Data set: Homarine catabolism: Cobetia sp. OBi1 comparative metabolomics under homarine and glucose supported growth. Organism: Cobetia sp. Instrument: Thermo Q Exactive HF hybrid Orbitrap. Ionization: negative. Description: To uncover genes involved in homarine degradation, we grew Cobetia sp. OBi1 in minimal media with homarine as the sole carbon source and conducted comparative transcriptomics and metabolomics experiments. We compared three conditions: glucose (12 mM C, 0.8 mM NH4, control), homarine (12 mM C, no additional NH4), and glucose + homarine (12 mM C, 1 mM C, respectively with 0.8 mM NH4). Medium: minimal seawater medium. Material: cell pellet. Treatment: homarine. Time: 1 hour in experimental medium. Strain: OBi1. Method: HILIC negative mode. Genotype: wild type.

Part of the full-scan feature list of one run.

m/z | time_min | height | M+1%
172.957 | 7.16 | 2.8e6 | -
154.946 | 7.16 | 8.4e5 | -
232.924 | 7.23 | 3.2e5 | -
76.969 | 7.26 | 1.1e6 | -
95.979 | 7.26 | 1.1e6 | -
75.008 | 7.26 | 4.7e5 | -
94.979 | 7.28 | 2.2e7 | -
96.976 | 7.32 | 8.2e5 | -
107.035 | 7.32 | 4.8e5 | -
91.029 | 7.34 | 3.3e5 | -
82.040 | 7.34 | 3.3e5 | -
61.987 | 7.35 | 1.8e6 | -
107.035 | 7.64 | 5.8e5 | -
178.843 | 7.69 | 3.8e5 | -
65.013 | 7.81 | 4.5e5 | -
80.916 | 7.83 | 3.0e7 | -
78.918 | 7.83 | 2.5e7 | -
140.918 | 7.83 | 4.0e6 | -
180.841 | 7.87 | 3.8e5 | -
93.033 | 7.87 | 3.6e5 | -
303.681 | 7.88 | 7.4e5 | -
305.679 | 7.88 | 4.0e5 | -
142.916 | 7.90 | 4.1e6 | -
61.987 | 7.90 | 1.9e6 | -
301.683 | 7.90 | 6.4e5 | -
169.849 | 7.90 | 4.0e5 | -
114.935 | 7.90 | 3.4e5 | -
107.035 | 7.94 | 6.3e5 | -
61.997 | 7.94 | 5.1e5 | -
61.001 | 7.94 | 4.3e5 | -
106.040 | 8.04 | 3.2e6 | 5
61.987 | 8.04 | 2.0e6 | -
96.959 | 8.04 | 4.8e5 | -
132.056 | 8.04 | 4.7e5 | -
182.824 | 8.04 | 4.5e5 | -
107.035 | 8.06 | 6.2e5 | -
254.882 | 8.11 | 2.1e6 | -
330.861 | 8.11 | 3.6e5 | -
252.884 | 8.13 | 2.0e6 | -
61.987 | 8.20 | 1.8e6 | -
242.078 | 8.25 | 1.2e6 | 11
61.987 | 8.27 | 1.7e6 | -
332.859 | 8.27 | 3.6e5 | 19
153.039 | 8.40 | 1.2e6 | -
96.959 | 8.43 | 5.4e5 | -
258.982 | 8.47 | 3.8e5 | 8
260.980 | 8.52 | 4.2e5 | -
61.987 | 8.58 | 1.9e6 | -
151.025 | 8.62 | 2.1e6 | 5
169.833 | 8.63 | 4.5e5 | -
167.836 | 8.63 | 3.6e5 | -
136.891 | 8.67 | 3.5e5 | -
61.987 | 8.68 | 2.6e6 | -
208.934 | 8.73 | 3.4e6 | -
210.931 | 8.73 | 1.4e6 | -
132.953 | 8.73 | 3.4e5 | -
209.934 | 8.73 | 3.3e5 | 15
134.894 | 8.75 | 1.0e6 | -
130.956 | 8.75 | 7.8e5 | -
286.912 | 8.75 | 5.3e5 | -
128.034 | 8.79 | 4.7e5 | 4
94.924 | 8.83 | 6.6e5 | -
312.908 | 8.85 | 3.7e5 | -
61.987 | 8.88 | 3.3e6 | -
94.924 | 8.90 | 7.8e5 | -
246.057 | 8.90 | 4.1e5 | -
330.919 | 8.92 | 5.9e5 | -
112.998 | 8.93 | 3.2e5 | -
232.924 | 9.00 | 3.1e5 | -
94.924 | 9.10 | 7.9e5 | -
318.061 | 9.17 | 1.2e6 | 11
282.084 | 9.17 | 1.2e6 | 10
323.046 | 9.17 | 9.8e5 | 12
287.069 | 9.17 | 8.4e5 | -
80.974 | 9.21 | 3.6e5 | -
87.971 | 9.24 | 3.5e5 | -
105.018 | 9.25 | 3.2e5 | -
80.964 | 9.33 | 4.2e5 | -
92.927 | 9.41 | 1.3e6 | -
128.034 | 9.41 | 5.8e5 | -
248.052 | 9.41 | 5.4e5 | 13
112.998 | 9.41 | 3.4e5 | -
159.077 | 9.42 | 3.5e7 | 7
195.054 | 9.42 | 2.5e6 | 6
215.032 | 9.42 | 2.1e6 | 7
94.924 | 9.42 | 8.9e5 | -
134.864 | 9.42 | 5.9e5 | -
132.867 | 9.46 | 8.6e5 | -
83.024 | 9.46 | 6.9e5 | -
107.035 | 9.46 | 5.0e5 | -
213.020 | 9.46 | 3.2e5 | -
141.066 | 9.47 | 1.5e7 | 7
177.043 | 9.47 | 2.8e6 | 7
115.086 | 9.47 | 3.4e5 | -
94.924 | 9.49 | 8.6e5 | -
134.894 | 9.61 | 6.8e5 | -
167.020 | 9.69 | 4.3e5 | 7
125.945 | 9.77 | 4.5e5 | -
72.942 | 9.80 | 6.1e6 | -
142.972 | 9.80 | 1.4e6 | -
87.971 | 9.80 | 1.2e6 | -
89.968 | 9.80 | 8.1e5 | -
144.969 | 9.80 | 4.9e5 | -
123.948 | 9.80 | 4.4e5 | -
70.945 | 9.82 | 7.3e6 | -
140.975 | 9.82 | 1.4e6 | -
195.975 | 9.82 | 1.0e6 | -
193.978 | 9.82 | 8.0e5 | -
197.973 | 9.82 | 5.6e5 | -
74.939 | 9.84 | 1.2e6 | -
80.974 | 9.84 | 4.7e5 | -
61.987 | 9.88 | 8.0e6 | -
94.924 | 9.88 | 7.2e5 | -
286.912 | 9.88 | 3.9e5 | -
83.024 | 9.92 | 7.7e5 | -
175.060 | 9.93 | 2.5e6 | 8
208.934 | 9.93 | 2.4e6 | -
210.931 | 9.93 | 9.4e5 | -
196.038 | 9.95 | 3.3e5 | -
160.061 | 9.96 | 8.3e7 | 7
96.969 | 9.96 | 5.3e7 | 0
142.050 | 9.96 | 1.2e7 | 6
116.070 | 9.96 | 6.2e6 | 5
245.043 | 9.96 | 3.2e6 | 6
97.972 | 9.96 | 6.1e5 | -
218.020 | 9.96 | 5.9e5 | 7
215.032 | 9.98 | 1.8e6 | 9
134.894 | 9.98 | 9.6e5 | -
130.956 | 9.99 | 1.3e6 | -
132.867 | 9.99 | 9.1e5 | -
132.953 | 9.99 | 5.2e5 | -
169.833 | 10.02 | 5.4e5 | -
167.836 | 10.02 | 4.4e5 | -
334.027 | 10.05 | 4.0e5 | 12
154.946 | 10.12 | 5.7e5 | -
118.050 | 10.14 | 4.3e5 | -
286.912 | 10.14 | 3.9e5 | -
107.035 | 10.15 | 5.3e5 | -
126.904 | 10.24 | 5.9e6 | -
106.040 | 10.24 | 3.3e6 | -
107.035 | 10.24 | 1.1e6 | 3
80.916 | 10.24 | 8.1e5 | -
78.918 | 10.24 | 5.9e5 | -
132.056 | 10.24 | 4.5e5 | -
145.051 | 10.24 | 3.7e5 | -
68.013 | 10.24 | 3.4e5 | -
212.074 | 10.27 | 8.3e7 | -
214.070 | 10.27 | 3.6e6 | 11
128.031 | 10.27 | 1.3e6 | -
80.964 | 10.27 | 1.3e6 | -
166.053 | 10.27 | 6.0e5 | 9
93.033 | 10.27 | 3.2e5 | -
61.987 | 10.29 | 3.9e6 | -
65.013 | 10.47 | 5.5e5 | -
115.002 | 10.47 | 5.1e5 | -
172.957 | 10.48 | 4.3e6 | -
154.946 | 10.48 | 1.2e6 | -
232.924 | 10.48 | 4.8e5 | -
116.927 | 10.54 | 4.3e5 | -
173.957 | 10.54 | 4.2e5 | 16
61.987 | 10.57 | 3.4e6 | -
441.037 | 10.59 | 6.1e5 | 19
61.987 | 10.68 | 3.0e6 | -
91.021 | 10.68 | 3.1e5 | -
237.061 | 10.71 | 8.7e5 | 16
92.024 | 10.71 | 4.2e5 | -
61.115 | 10.71 | 3.2e5 | -
267.072 | 10.73 | 2.1e8 | 11
535.151 | 10.73 | 2.9e7 | 20
61.996 | 10.73 | 9.2e5 | -
61.001 | 10.73 | 7.5e5 | -
214.080 | 10.73 | 3.7e5 | -
289.054 | 10.75 | 9.4e5 | 13
557.133 | 10.75 | 6.7e5 | 26
65.013 | 10.75 | 6.3e5 | -
91.058 | 10.75 | 6.1e5 | -
241.012 | 10.75 | 3.8e5 | -
283.264 | 10.75 | 3.2e5 | -
126.904 | 10.76 | 6.9e5 | -
123.901 | 10.76 | 5.1e5 | -
394.984 | 10.76 | 4.3e5 | -
213.078 | 10.83 | 9.1e6 | 4
205.159 | 10.83 | 3.9e5 | -
142.050 | 10.84 | 1.6e6 | -
98.060 | 10.86 | 3.2e5 | -
121.028 | 10.89 | 7.7e5 | -
61.987 | 10.91 | 3.2e6 | -
165.018 | 10.91 | 2.0e6 | 8
441.037 | 10.91 | 1.0e6 | 17
109.040 | 10.91 | 9.4e5 | -
65.013 | 10.91 | 4.4e5 | -
145.051 | 10.91 | 4.0e5 | -
61.987 | 10.99 | 3.2e6 | -
95.979 | 10.99 | 2.3e6 | -
96.976 | 10.99 | 1.5e6 | -
76.969 | 11.00 | 1.8e6 | -
310.902 | 11.00 | 6.2e5 | -
96.984 | 11.00 | 3.5e5 | -
194.905 | 11.00 | 3.2e5 | -
94.979 | 11.03 | 4.2e7 | -
